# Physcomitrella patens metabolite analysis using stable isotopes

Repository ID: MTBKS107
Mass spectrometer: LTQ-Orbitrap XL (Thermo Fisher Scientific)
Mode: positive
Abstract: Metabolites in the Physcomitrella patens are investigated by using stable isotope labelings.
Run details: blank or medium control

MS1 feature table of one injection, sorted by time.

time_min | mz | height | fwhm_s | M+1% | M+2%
53.14 | 530.405 | 1.4e4 | 274 | - | -
53.14 | 564.338 | 1.3e4 | 333 | - | -
53.14 | 622.343 | 8.2e3 | 311 | - | -
53.14 | 652.390 | 7.8e3 | 131 | - | -
53.14 | 600.411 | 7.8e3 | 83 | - | -
53.14 | 1013.305 | 7.5e3 | 37 | - | -
53.14 | 880.280 | 7.3e3 | 61 | - | -
53.14 | 718.510 | 7.0e3 | 59 | - | -
53.14 | 364.342 | 6.2e3 | 34 | - | -
53.14 | 616.369 | 5.6e3 | 51 | - | -
53.14 | 662.448 | 5.1e3 | 32 | - | -
53.19 | 474.306 | 1.6e4 | 320 | - | -
53.19 | 404.228 | 1.6e4 | 448 | - | -
53.19 | 486.415 | 1.6e4 | 48 | - | -
53.19 | 540.160 | 1.5e4 | 10 | - | -
53.19 | 730.245 | 1.5e4 | 193 | - | -
53.19 | 1000.287 | 1.5e4 | 251 | 55 | -
53.19 | 492.318 | 1.5e4 | 324 | - | -
53.19 | 558.437 | 1.5e4 | 210 | - | -
53.19 | 480.281 | 1.5e4 | 479 | - | -
53.19 | 438.270 | 1.4e4 | 396 | - | -
53.19 | 582.546 | 1.4e4 | 37 | - | -
53.19 | 536.307 | 1.3e4 | 362 | - | -
53.19 | 614.463 | 1.3e4 | 185 | - | -
53.19 | 436.306 | 1.3e4 | 13 | - | -
53.19 | 600.447 | 1.2e4 | 314 | - | -
53.19 | 546.327 | 1.2e4 | 277 | - | -
53.19 | 614.499 | 1.2e4 | 77 | - | -
53.19 | 470.384 | 1.2e4 | 311 | - | -
53.19 | 540.426 | 1.1e4 | 145 | - | -
53.19 | 672.505 | 1.1e4 | 261 | - | -
53.19 | 952.301 | 1.1e4 | 263 | - | -
53.19 | 508.275 | 1.0e4 | 388 | - | -
53.19 | 596.561 | 1.0e4 | 67 | - | -
53.19 | 554.442 | 1.0e4 | 56 | - | -
53.19 | 412.254 | 1.0e4 | 53 | - | -
53.19 | 198.410 | 9.9e3 | 56 | - | -
53.19 | 516.426 | 9.5e3 | 197 | - | -
53.19 | 496.312 | 8.9e3 | 230 | - | -
53.19 | 574.468 | 8.5e3 | 160 | - | -
53.19 | 618.348 | 8.2e3 | 87 | - | -
53.19 | 562.395 | 8.1e3 | 35 | - | -
53.19 | 358.223 | 8.0e3 | 98 | - | -
53.19 | 588.338 | 7.7e3 | 223 | - | -
53.19 | 560.307 | 7.3e3 | 165 | - | -
53.19 | 524.343 | 7.3e3 | 232 | - | -
53.19 | 626.571 | 7.2e3 | 82 | - | -
53.19 | 660.395 | 7.2e3 | 16 | - | -
53.19 | 170.096 | 7.1e3 | 27 | - | -
53.19 | 442.353 | 6.9e3 | 45 | - | -
53.19 | 540.302 | 6.8e3 | 428 | - | -
53.19 | 188.622 | 6.4e3 | 98 | - | -
53.19 | 498.379 | 6.4e3 | 48 | - | -
53.19 | 188.633 | 6.3e3 | 24 | - | -
53.19 | 414.249 | 5.5e3 | 16 | - | -
53.19 | 596.328 | 5.5e3 | 32 | - | -
53.19 | 400.233 | 5.4e3 | 99 | - | -
53.19 | 458.421 | 4.8e3 | 27 | - | -
53.19 | 453.210 | 4.7e3 | 16 | - | -
53.23 | 542.442 | 1.5e4 | 117 | - | -
53.23 | 452.286 | 1.4e4 | 316 | - | -
53.23 | 528.426 | 1.4e4 | 192 | - | -
53.23 | 656.510 | 1.3e4 | 223 | - | -
53.23 | 482.296 | 1.3e4 | 114 | - | -
53.23 | 538.322 | 1.3e4 | 373 | - | -
53.23 | 578.354 | 1.3e4 | 114 | - | -
53.23 | 422.290 | 1.1e4 | 16 | - | -
53.23 | 1073.309 | 1.1e4 | 217 | - | -
53.23 | 632.437 | 1.1e4 | 319 | - | -
53.23 | 588.411 | 1.1e4 | 386 | - | -
53.23 | 526.447 | 1.1e4 | 218 | - | -
53.23 | 658.489 | 1.1e4 | 179 | - | -
53.23 | 592.369 | 1.0e4 | 494 | - | -
53.23 | 634.380 | 1.0e4 | 247 | - | -
53.23 | 427.246 | 1.0e4 | 48 | - | -
53.23 | 444.259 | 9.9e3 | 404 | - | -
53.23 | 686.520 | 9.8e3 | 77 | - | -
53.23 | 714.515 | 9.7e3 | 69 | - | -
53.23 | 580.369 | 9.7e3 | 293 | - | -
53.23 | 688.500 | 9.5e3 | 293 | - | -
53.23 | 472.291 | 9.5e3 | 239 | - | -
53.23 | 482.260 | 9.0e3 | 115 | - | -
53.23 | 636.395 | 8.9e3 | 247 | - | -
53.23 | 712.536 | 8.9e3 | 115 | - | -
53.23 | 502.410 | 8.8e3 | 290 | - | -
53.23 | 684.505 | 8.6e3 | 133 | - | -
53.23 | 532.384 | 8.4e3 | 256 | - | -
53.23 | 716.531 | 8.3e3 | 309 | - | -
53.23 | 656.473 | 8.1e3 | 200 | - | -
53.23 | 582.473 | 8.1e3 | 154 | - | -
53.23 | 698.520 | 7.9e3 | 143 | - | -
53.23 | 564.302 | 7.9e3 | 452 | - | -
53.23 | 438.234 | 7.8e3 | 27 | - | -
53.23 | 546.437 | 7.8e3 | 153 | - | -
53.23 | 730.547 | 7.7e3 | 197 | - | -
53.23 | 576.411 | 7.4e3 | 77 | - | -
53.23 | 330.228 | 7.4e3 | 293 | - | -
53.23 | 758.541 | 6.8e3 | 170 | - | -
53.23 | 638.375 | 6.6e3 | 67 | - | -
53.23 | 484.275 | 6.6e3 | 43 | - | -
53.23 | 428.249 | 6.6e3 | 123 | - | -
53.23 | 662.411 | 6.5e3 | 56 | - | -
53.23 | 630.421 | 6.5e3 | 117 | - | -
53.23 | 449.294 | 6.5e3 | 27 | - | -
53.23 | 400.269 | 6.4e3 | 101 | - | -
53.23 | 514.338 | 6.2e3 | 48 | - | -
53.23 | 372.329 | 6.2e3 | 37 | - | -
53.23 | 688.536 | 6.1e3 | 59 | - | -
53.23 | 672.541 | 5.9e3 | 45 | - | -
53.23 | 494.333 | 5.7e3 | 27 | - | -
53.23 | 706.437 | 5.7e3 | 29 | - | -
53.23 | 728.567 | 5.4e3 | 61 | - | -
53.23 | 772.558 | 5.0e3 | 32 | - | -
53.23 | 724.645 | 4.8e3 | 27 | - | -
53.28 | 552.338 | 1.1e4 | 455 | - | -
53.28 | 472.400 | 1.1e4 | 90 | - | -
53.28 | 612.484 | 9.7e3 | 152 | - | -
53.28 | 578.391 | 9.1e3 | 13 | - | -
53.28 | 476.249 | 8.2e3 | 530 | - | -
53.28 | 366.212 | 7.8e3 | 272 | - | -
53.28 | 530.296 | 6.9e3 | 136 | - | -
53.28 | 414.322 | 6.6e3 | 43 | - | -
53.28 | 432.223 | 6.6e3 | 112 | - | -
53.28 | 662.375 | 6.5e3 | 61 | - | -
53.28 | 646.380 | 6.3e3 | 77 | - | -
53.28 | 644.591 | 6.1e3 | 27 | - | -
53.28 | 426.234 | 6.0e3 | 35 | - | -
53.28 | 600.374 | 5.6e3 | 24 | - | -
53.32 | 556.457 | 1.5e4 | 183 | - | -
53.32 | 500.431 | 1.2e4 | 164 | - | -
53.32 | 534.291 | 1.1e4 | 291 | - | -
53.32 | 604.333 | 6.9e3 | 126 | - | -
53.32 | 338.217 | 6.4e3 | 35 | - | -
53.32 | 476.358 | 5.8e3 | 35 | - | -
53.37 | 492.281 | 1.6e4 | 484 | - | -
53.37 | 705.210 | 1.4e4 | 226 | - | -
53.37 | 548.343 | 1.3e4 | 516 | - | -
53.37 | 878.283 | 1.2e4 | 291 | - | -
53.37 | 576.338 | 1.2e4 | 423 | - | -
53.37 | 598.468 | 1.1e4 | 248 | - | -
53.37 | 372.238 | 9.3e3 | 187 | - | -
53.37 | 953.302 | 9.1e3 | 231 | - | -
53.37 | 622.380 | 8.6e3 | 288 | - | -
53.37 | 626.463 | 8.2e3 | 215 | - | -
53.37 | 574.322 | 7.6e3 | 299 | - | -
53.37 | 570.292 | 7.3e3 | 16 | - | -
53.37 | 730.510 | 6.9e3 | 64 | - | -
53.37 | 369.188 | 6.6e3 | 42 | - | -
53.37 | 402.212 | 6.4e3 | 37 | - | -
53.37 | 556.276 | 6.4e3 | 32 | - | -
53.37 | 560.452 | 6.3e3 | 43 | - | -
53.37 | 590.317 | 5.8e3 | 27 | - | -
53.37 | 396.223 | 5.3e3 | 21 | - | -
53.41 | 584.452 | 1.4e4 | 204 | - | -
53.41 | 542.260 | 1.1e4 | 32 | - | -
53.41 | 510.327 | 9.9e3 | 66 | - | -
53.41 | 426.270 | 9.8e3 | 296 | - | -
53.41 | 544.457 | 9.4e3 | 189 | - | -
53.41 | 644.437 | 8.9e3 | 140 | - | -
53.41 | 660.432 | 7.8e3 | 117 | - | -
53.41 | 498.291 | 7.7e3 | 192 | - | -
53.41 | 714.552 | 7.0e3 | 75 | - | -
53.41 | 397.183 | 6.6e3 | 58 | - | -
53.41 | 640.478 | 6.5e3 | 141 | - | -
53.41 | 678.406 | 6.5e3 | 112 | - | -
53.41 | 188.632 | 6.2e3 | 80 | - | -
53.41 | 528.353 | 6.1e3 | 27 | - | -
53.41 | 467.262 | 5.5e3 | 19 | - | -
53.41 | 756.562 | 5.4e3 | 80 | - | -
53.46 | 405.264 | 6.1e3 | 32 | - | -
53.59 | 600.483 | 1.4e4 | 245 | - | -
53.59 | 616.406 | 8.6e3 | 32 | - | -
53.59 | 646.453 | 7.6e3 | 149 | - | -
53.59 | 640.515 | 7.1e3 | 40 | - | -
53.59 | 596.489 | 6.7e3 | 56 | - | -
53.59 | 710.630 | 6.1e3 | 32 | - | -
53.59 | 398.238 | 5.4e3 | 29 | - | -
53.59 | 434.311 | 5.4e3 | 29 | - | -
53.59 | 372.275 | 5.3e3 | 29 | - | -
53.59 | 672.469 | 5.3e3 | 11 | - | -
53.59 | 438.379 | 5.2e3 | 24 | - | -
53.59 | 330.191 | 4.9e3 | 16 | - | -
53.59 | 1147.328 | 4.8e3 | 21 | - | -
53.63 | 381.188 | 5.8e3 | 35 | - | -
53.63 | 681.484 | 5.1e3 | 19 | - | -
53.63 | 640.587 | 4.9e3 | 19 | - | -
53.68 | 364.197 | 8.2e3 | 195 | - | -
53.68 | 450.233 | 6.4e3 | 91 | - | -
53.68 | 358.259 | 5.7e3 | 19 | - | -
53.68 | 598.504 | 5.7e3 | 19 | - | -
53.68 | 746.542 | 5.5e3 | 13 | - | -
53.68 | 663.453 | 4.8e3 | 19 | - | -
53.72 | 512.431 | 1.2e4 | 240 | - | -
53.72 | 744.526 | 5.2e3 | 42 | - | -
53.77 | 436.379 | 9.0e3 | 10 | - | -
53.77 | 486.343 | 8.3e3 | 75 | - | -
53.77 | 500.322 | 7.4e3 | 130 | - | -
53.77 | 816.583 | 6.2e3 | 94 | - | -
53.77 | 726.624 | 5.9e3 | 66 | - | -
53.77 | 542.317 | 5.6e3 | 75 | - | -
53.77 | 467.262 | 5.4e3 | 29 | - | -
53.81 | 530.442 | 1.0e4 | 217 | - | -
53.81 | 610.380 | 5.4e3 | 24 | - | -
53.81 | 726.552 | 5.0e3 | 29 | - | -
53.85 | 355.070 | 1.4e4 | 10 | - | -
53.85 | 198.411 | 1.1e4 | 77 | - | -
53.85 | 674.520 | 8.2e3 | 72 | - | -
53.85 | 588.483 | 7.0e3 | 197 | - | -
53.85 | 379.321 | 6.8e3 | 24 | - | -
53.85 | 614.426 | 6.2e3 | 59 | - | -
53.85 | 382.244 | 5.6e3 | 26 | - | -
53.85 | 634.416 | 5.5e3 | 78 | - | -
53.85 | 528.353 | 4.4e3 | 26 | - | -
53.90 | 604.369 | 1.1e4 | 168 | - | -
53.90 | 468.405 | 9.5e3 | 42 | - | -
53.90 | 610.343 | 8.0e3 | 122 | - | -
53.90 | 482.421 | 7.8e3 | 67 | - | -
53.90 | 458.348 | 7.7e3 | 173 | - | -
53.90 | 558.327 | 6.8e3 | 114 | - | -
53.90 | 188.633 | 6.6e3 | 75 | - | -
53.90 | 428.264 | 6.4e3 | 40 | - | -
53.90 | 447.278 | 6.1e3 | 64 | - | -
53.90 | 594.385 | 5.8e3 | 34 | - | -
53.90 | 1146.327 | 5.8e3 | 21 | - | -
53.90 | 608.327 | 5.1e3 | 37 | - | -
53.90 | 414.285 | 4.8e3 | 26 | - | -
53.90 | 572.343 | 4.6e3 | 18 | - | -
53.90 | 641.572 | 4.6e3 | 26 | - | -
53.94 | 381.336 | 1.5e4 | 21 | - | -
53.94 | 412.379 | 1.4e4 | 37 | - | -
53.94 | 594.348 | 1.1e4 | 315 | - | -
53.94 | 398.363 | 1.1e4 | 37 | - | -
53.94 | 442.353 | 5.8e3 | 53 | - | -
53.94 | 586.395 | 5.3e3 | 42 | - | -
53.94 | 223.988 | 4.3e3 | 16 | - | -
53.98 | 385.183 | 5.5e3 | 18 | - | -
53.98 | 484.312 | 4.5e3 | 19 | - | -
54.03 | 558.473 | 9.2e3 | 199 | - | -
54.03 | 508.348 | 6.0e3 | 48 | - | -
54.03 | 420.296 | 5.6e3 | 72 | - | -
54.03 | 488.395 | 5.2e3 | 46 | - | -
54.03 | 724.645 | 5.1e3 | 26 | - | -
54.07 | 596.364 | 7.2e3 | 174 | - | -
54.07 | 694.460 | 6.6e3 | 34 | - | -
54.07 | 462.234 | 6.2e3 | 24 | - | -
54.07 | 654.494 | 5.9e3 | 26 | - | -
54.07 | 681.484 | 4.9e3 | 62 | - | -
54.07 | 646.416 | 4.9e3 | 30 | - | -
54.12 | 666.428 | 1.1e4 | 37 | - | -
54.16 | 590.426 | 4.4e3 | 30 | - | -
54.21 | 854.246 | 6.6e3 | 51 | - | -
54.21 | 632.473 | 5.5e3 | 16 | - | -
54.21 | 560.452 | 5.4e3 | 51 | - | -
54.21 | 439.378 | 5.0e3 | 14 | - | -
54.21 | 362.254 | 5.0e3 | 30 | - | -
54.21 | 744.562 | 4.6e3 | 40 | - | -
54.25 | 443.177 | 9.5e3 | 14 | - | -
54.25 | 1027.321 | 3.9e3 | 21 | - | -
54.30 | 606.385 | 8.0e3 | 418 | - | -
54.30 | 684.541 | 7.4e3 | 219 | - | -
54.30 | 538.286 | 4.6e3 | 38 | - | -
54.30 | 744.526 | 4.2e3 | 24 | - | -
54.34 | 566.354 | 1.0e4 | 316 | - | -
54.34 | 632.364 | 7.9e3 | 116 | - | -
54.34 | 672.541 | 7.4e3 | 171 | - | -
54.34 | 544.312 | 6.7e3 | 112 | - | -
54.34 | 686.484 | 6.6e3 | 75 | - | -
54.34 | 465.289 | 6.4e3 | 51 | - | -
54.34 | 646.380 | 6.1e3 | 14 | - | -
54.34 | 718.226 | 6.1e3 | 72 | - | -
54.34 | 660.432 | 5.9e3 | 27 | - | -
54.34 | 596.328 | 5.7e3 | 85 | - | -
54.34 | 608.328 | 5.5e3 | 69 | - | -
54.34 | 526.432 | 5.4e3 | 22 | - | -
54.34 | 954.299 | 5.4e3 | 22 | - | -
54.34 | 434.311 | 5.4e3 | 32 | - | -
54.34 | 288.181 | 5.2e3 | 19 | - | -
54.34 | 318.227 | 5.1e3 | 35 | - | -
54.34 | 638.411 | 5.0e3 | 27 | - | -
54.34 | 122.925 | 4.8e3 | 38 | - | -
54.34 | 228.196 | 4.8e3 | 22 | - | -
54.34 | 554.478 | 4.8e3 | 22 | - | -
54.34 | 500.358 | 4.6e3 | 35 | - | -
54.34 | 490.374 | 4.6e3 | 19 | - | -
54.34 | 330.191 | 4.4e3 | 30 | - | -
54.39 | 358.222 | 8.2e3 | 152 | - | -
54.39 | 334.222 | 6.9e3 | 199 | - | -
54.39 | 572.343 | 5.2e3 | 14 | - | -
54.39 | 695.499 | 5.1e3 | 35 | - | -
54.39 | 372.329 | 5.1e3 | 32 | - | -
54.43 | 546.291 | 5.8e3 | 48 | - | -
54.48 | 674.484 | 5.6e3 | 30 | - | -
54.48 | 390.285 | 4.6e3 | 24 | - | -
54.52 | 352.197 | 7.0e3 | 122 | - | -
54.52 | 444.405 | 5.2e3 | 54 | - | -
54.52 | 497.272 | 4.9e3 | 19 | - | -
54.57 | 658.525 | 1.0e4 | 240 | - | -
54.57 | 670.525 | 9.0e3 | 239 | - | -
54.57 | 732.224 | 8.6e3 | 11 | - | -
54.57 | 282.222 | 7.4e3 | 11 | - | -
54.57 | 432.223 | 6.7e3 | 90 | - | -
54.57 | 714.515 | 6.6e3 | 51 | - | -
54.57 | 612.447 | 6.5e3 | 19 | - | -
54.57 | 688.536 | 6.0e3 | 63 | - | -
54.57 | 506.260 | 5.6e3 | 64 | - | -
54.57 | 640.588 | 5.3e3 | 85 | - | -
54.57 | 594.312 | 5.3e3 | 30 | - | -
54.57 | 630.421 | 5.2e3 | 38 | - | -
54.57 | 653.572 | 5.0e3 | 67 | - | -
54.57 | 780.226 | 4.6e3 | 30 | - | -
54.61 | 712.609 | 6.9e3 | 98 | - | -
54.61 | 654.530 | 5.8e3 | 65 | - | -
54.61 | 642.457 | 5.2e3 | 16 | - | -
54.61 | 369.188 | 4.9e3 | 19 | - | -
54.61 | 650.411 | 4.2e3 | 22 | - | -
54.66 | 616.369 | 6.2e3 | 95 | - | -
54.66 | 682.525 | 4.7e3 | 21 | - | -
54.66 | 272.191 | 4.0e3 | 22 | - | -
54.70 | 1072.308 | 1.5e4 | 87 | - | -
54.70 | 456.405 | 1.4e4 | 50 | - | -
54.70 | 468.280 | 1.3e4 | 392 | - | -
54.70 | 470.421 | 1.1e4 | 112 | - | -
54.70 | 439.378 | 9.1e3 | 55 | - | -
54.70 | 626.499 | 8.9e3 | 235 | - | -
54.70 | 640.515 | 8.7e3 | 136 | - | -
54.70 | 740.640 | 7.9e3 | 104 | - | -
54.70 | 484.275 | 7.7e3 | 169 | - | -
54.70 | 797.162 | 7.2e3 | 114 | - | -
54.70 | 568.457 | 7.2e3 | 157 | - | -
54.70 | 384.347 | 7.1e3 | 82 | - | -
54.70 | 372.274 | 7.0e3 | 30 | - | -
54.70 | 1026.320 | 6.9e3 | 106 | - | -
54.70 | 728.531 | 6.1e3 | 104 | - | -
54.70 | 528.302 | 5.9e3 | 27 | - | -
54.70 | 608.561 | 5.7e3 | 57 | - | -
54.70 | 686.557 | 5.7e3 | 24 | - | -
54.70 | 668.510 | 5.6e3 | 51 | - | -
54.70 | 188.630 | 5.4e3 | 46 | - | -
54.70 | 542.478 | 5.4e3 | 27 | - | -
54.70 | 928.266 | 5.2e3 | 40 | - | -
54.70 | 746.542 | 5.1e3 | 63 | - | -
54.70 | 656.473 | 5.1e3 | 27 | - | -
54.70 | 712.572 | 4.8e3 | 24 | - | -
54.70 | 474.379 | 4.8e3 | 35 | - | -
54.70 | 688.463 | 4.7e3 | 32 | - | -
54.70 | 941.283 | 4.5e3 | 19 | - | -
54.70 | 724.645 | 4.5e3 | 37 | - | -
54.75 | 348.238 | 7.3e3 | 264 | - | -
54.75 | 396.223 | 5.7e3 | 49 | - | -
54.75 | 612.556 | 5.4e3 | 19 | - | -
54.75 | 502.410 | 5.4e3 | 37 | - | -
54.75 | 188.626 | 5.4e3 | 21 | - | -
54.75 | 690.406 | 5.3e3 | 30 | - | -
54.75 | 188.638 | 5.1e3 | 65 | - | -
54.75 | 556.333 | 5.0e3 | 38 | - | -
54.75 | 698.520 | 5.0e3 | 24 | - | -
54.75 | 699.596 | 4.7e3 | 38 | - | -
54.75 | 386.217 | 4.6e3 | 32 | - | -
54.75 | 188.645 | 4.4e3 | 30 | - | -
54.79 | 461.360 | 6.6e3 | 61 | - | -
54.79 | 624.359 | 6.4e3 | 50 | - | -
54.79 | 407.247 | 5.1e3 | 54 | - | -
54.79 | 528.353 | 4.6e3 | 16 | - | -
54.79 | 428.264 | 4.6e3 | 24 | - | -
54.79 | 228.196 | 4.4e3 | 19 | - | -
54.83 | 484.436 | 1.5e4 | 38 | - | -
54.83 | 550.322 | 1.4e4 | 345 | - | -
54.83 | 436.291 | 1.1e4 | 291 | - | -
54.83 | 879.283 | 8.5e3 | 250 | 66 | -
54.83 | 554.317 | 8.0e3 | 342 | - | -
54.83 | 344.243 | 7.0e3 | 83 | - | -
54.83 | 662.411 | 6.2e3 | 22 | - | -
54.83 | 674.520 | 5.9e3 | 49 | - | -
54.83 | 754.656 | 5.9e3 | 46 | - | -
54.83 | 652.588 | 5.9e3 | 13 | - | -
54.83 | 654.603 | 5.7e3 | 62 | - | -
54.83 | 141.091 | 5.6e3 | 37 | - | -
54.83 | 708.416 | 5.5e3 | 16 | - | -
54.83 | 770.578 | 5.3e3 | 24 | - | -
54.83 | 546.291 | 5.3e3 | 34 | - | -
54.83 | 594.385 | 5.0e3 | 40 | - | -
54.83 | 414.285 | 4.8e3 | 21 | - | -
54.83 | 493.325 | 4.6e3 | 29 | - | -
54.83 | 535.331 | 4.5e3 | 16 | - | -
54.88 | 584.489 | 1.1e4 | 159 | - | -
54.88 | 540.338 | 9.1e3 | 263 | - | -
54.88 | 638.572 | 5.6e3 | 69 | - | -
54.88 | 730.510 | 5.0e3 | 24 | - | -
54.92 | 710.629 | 8.0e3 | 114 | - | -
54.92 | 344.207 | 6.5e3 | 240 | - | -
54.92 | 382.244 | 6.3e3 | 69 | - | -
54.92 | 402.212 | 5.2e3 | 93 | - | -
54.92 | 552.535 | 4.7e3 | 32 | - | -
54.97 | 570.473 | 1.2e4 | 234 | - | -
54.97 | 420.223 | 8.6e3 | 413 | - | -
55.02 | 558.364 | 6.8e3 | 87 | - | -
55.02 | 756.562 | 5.9e3 | 32 | - | -
55.02 | 477.289 | 5.2e3 | 19 | - | -
55.02 | 660.396 | 5.1e3 | 24 | - | -
55.02 | 456.369 | 5.0e3 | 19 | - | -
